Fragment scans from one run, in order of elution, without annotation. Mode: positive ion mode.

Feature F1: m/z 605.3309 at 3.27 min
data = {156.077: 100, 129.102: 61, 110.071: 53, 240.135: 33, 258.109: 29, 605.326: 27, 136.077: 24, 216.092: 21, 159.078: 20, 200.181: 19}

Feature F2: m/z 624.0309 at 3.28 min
data = {622.029: 100, 540.005: 12, 477.988: 4, 558.015: 4, 455.987: 3, 393.970: 3, 475.992: 3, 413.975: 2, 624.031: 2, 415.972: 2}

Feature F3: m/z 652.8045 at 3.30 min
data = {129.102: 100, 226.118: 46, 213.086: 36, 544.204: 35, 258.143: 32, 344.125: 28, 652.802: 22, 244.128: 21, 276.155: 18, 415.164: 17}

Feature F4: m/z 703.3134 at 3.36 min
data = {244.164: 100, 102.057: 69, 129.103: 67, 259.091: 64, 430.143: 62, 110.071: 53, 172.060: 42, 226.151: 38, 203.120: 36, 301.101: 35}

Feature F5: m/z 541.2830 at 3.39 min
data = {143.117: 100, 156.075: 68, 497.229: 67, 286.140: 52, 187.068: 44, 227.112: 42, 171.114: 42, 287.136: 41, 258.103: 32, 129.101: 31}

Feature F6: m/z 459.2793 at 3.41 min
data = {133.085: 100, 177.111: 76, 212.100: 26, 140.070: 23, 171.113: 22, 201.123: 15, 260.199: 15, 110.070: 14, 129.103: 14, 120.083: 14}

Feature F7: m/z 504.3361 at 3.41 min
data = {133.084: 100, 110.071: 55, 459.278: 53, 177.112: 46, 120.079: 39, 129.103: 38, 228.134: 37, 223.150: 34, 342.107: 33, 159.113: 32}

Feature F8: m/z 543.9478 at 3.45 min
data = {284.124: 100, 226.155: 99, 213.086: 85, 129.101: 79, 127.051: 43, 497.226: 36, 185.091: 33, 240.133: 27, 471.328: 27, 246.181: 26}

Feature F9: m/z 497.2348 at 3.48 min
data = {497.234: 100, 129.102: 17, 159.090: 11, 136.073: 7, 110.072: 7, 244.163: 7, 240.132: 7, 156.009: 7, 130.048: 5, 322.968: 5}

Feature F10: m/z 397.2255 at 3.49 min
data = {120.080: 100, 248.158: 84, 110.072: 69, 129.102: 54, 157.061: 49, 199.107: 45, 349.205: 41, 130.088: 40, 171.112: 36, 209.101: 36}

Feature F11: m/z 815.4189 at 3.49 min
data = {815.419: 100, 456.213: 79, 373.167: 70, 226.155: 64, 355.161: 61, 286.140: 55, 343.123: 52, 471.325: 50, 578.311: 48, 585.367: 44}

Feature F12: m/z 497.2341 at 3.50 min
data = {497.233: 100, 110.071: 23, 129.101: 19, 120.078: 15, 187.110: 14, 244.167: 13, 226.152: 12, 155.084: 11, 169.098: 10, 147.113: 8}

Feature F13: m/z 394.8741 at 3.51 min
data = {110.071: 100, 157.060: 68, 209.101: 37, 130.087: 31, 129.102: 28, 181.102: 25, 185.052: 24, 192.077: 22, 175.074: 22, 230.077: 19}

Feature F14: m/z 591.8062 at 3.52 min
data = {307.002: 100, 308.999: 33, 308.004: 22, 129.102: 12, 110.071: 6, 325.017: 5, 156.011: 5, 101.069: 4, 120.080: 4, 136.075: 3}

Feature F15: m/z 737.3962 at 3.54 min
data = {244.165: 100, 129.102: 99, 414.235: 53, 737.395: 34, 110.071: 32, 396.225: 31, 283.138: 30, 513.305: 27, 301.150: 26, 357.250: 25}

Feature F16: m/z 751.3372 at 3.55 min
data = {383.228: 100, 187.144: 81, 301.193: 39, 286.176: 32, 129.102: 31, 136.077: 29, 384.230: 29, 110.072: 28, 214.118: 27, 244.165: 23}

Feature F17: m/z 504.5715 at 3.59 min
data = {129.099: 100, 171.072: 37, 230.142: 32, 133.082: 31, 102.052: 29, 136.072: 25, 245.068: 23, 219.073: 23, 147.109: 22, 177.107: 22}

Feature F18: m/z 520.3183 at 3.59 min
data = {133.082: 100, 177.108: 64, 503.290: 21, 221.134: 10, 110.068: 10, 178.109: 9, 129.099: 8, 120.075: 7, 134.086: 7, 131.069: 7}

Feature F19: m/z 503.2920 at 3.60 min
data = {129.098: 100, 133.082: 67, 245.068: 43, 177.107: 42, 310.167: 30, 219.073: 26, 171.073: 22, 130.082: 21, 230.144: 20, 243.137: 17}

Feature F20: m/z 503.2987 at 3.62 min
data = {133.084: 100, 129.100: 38, 177.108: 33, 110.070: 20, 245.078: 15, 171.075: 15, 136.075: 14, 175.115: 13, 209.135: 13, 171.112: 12}

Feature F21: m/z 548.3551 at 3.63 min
data = {129.100: 100, 133.084: 53, 213.085: 50, 120.079: 36, 185.087: 34, 183.143: 30, 240.127: 28, 130.104: 25, 226.115: 25, 215.135: 24}

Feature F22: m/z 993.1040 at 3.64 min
data = {129.102: 100, 226.119: 26, 244.129: 23, 217.080: 22, 240.134: 20, 213.086: 18, 355.156: 16, 491.204: 14, 185.089: 13, 187.068: 11}

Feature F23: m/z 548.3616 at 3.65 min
data = {129.102: 100, 133.085: 68, 503.303: 49, 110.070: 48, 177.111: 47, 213.084: 43, 548.363: 42, 136.075: 36, 240.132: 35, 199.108: 34}

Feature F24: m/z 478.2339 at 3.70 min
data = {129.102: 100, 102.053: 56, 226.118: 53, 110.068: 47, 136.075: 34, 219.076: 33, 215.138: 32, 213.085: 29, 130.108: 26, 244.124: 26}

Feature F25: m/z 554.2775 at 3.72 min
data = {129.102: 100, 110.072: 58, 120.082: 43, 136.072: 37, 265.118: 37, 240.110: 33, 382.183: 31, 398.206: 31, 241.080: 28, 215.106: 26}

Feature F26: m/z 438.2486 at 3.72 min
data = {110.071: 100, 129.103: 90, 171.149: 82, 228.134: 71, 266.160: 67, 199.141: 63, 186.087: 53, 143.118: 51, 171.113: 45, 209.100: 40}

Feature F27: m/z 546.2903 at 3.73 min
data = {129.102: 100, 120.080: 64, 133.083: 50, 110.071: 45, 105.066: 38, 201.125: 37, 288.133: 31, 177.112: 30, 171.076: 28, 226.119: 28}

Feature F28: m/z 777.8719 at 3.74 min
data = {316.108: 100, 227.062: 81, 245.072: 40, 387.144: 33, 133.058: 28, 288.114: 26, 143.115: 21, 187.068: 17, 244.088: 17, 189.083: 17}

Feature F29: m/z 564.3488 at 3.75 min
data = {133.084: 100, 177.108: 75, 129.100: 28, 547.322: 23, 221.134: 18, 175.092: 18, 548.324: 13, 309.184: 13, 178.112: 9, 231.098: 9}

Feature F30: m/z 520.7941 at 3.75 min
data = {127.084: 100, 155.079: 100, 169.130: 81, 217.077: 46, 284.155: 41, 413.193: 40, 298.131: 39, 266.145: 32, 129.100: 30, 330.162: 28}

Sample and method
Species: Homo sapiens
MS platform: maXis
Preparation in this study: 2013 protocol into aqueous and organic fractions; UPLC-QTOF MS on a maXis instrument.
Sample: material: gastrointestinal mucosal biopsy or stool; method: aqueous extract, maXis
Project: Human dataset
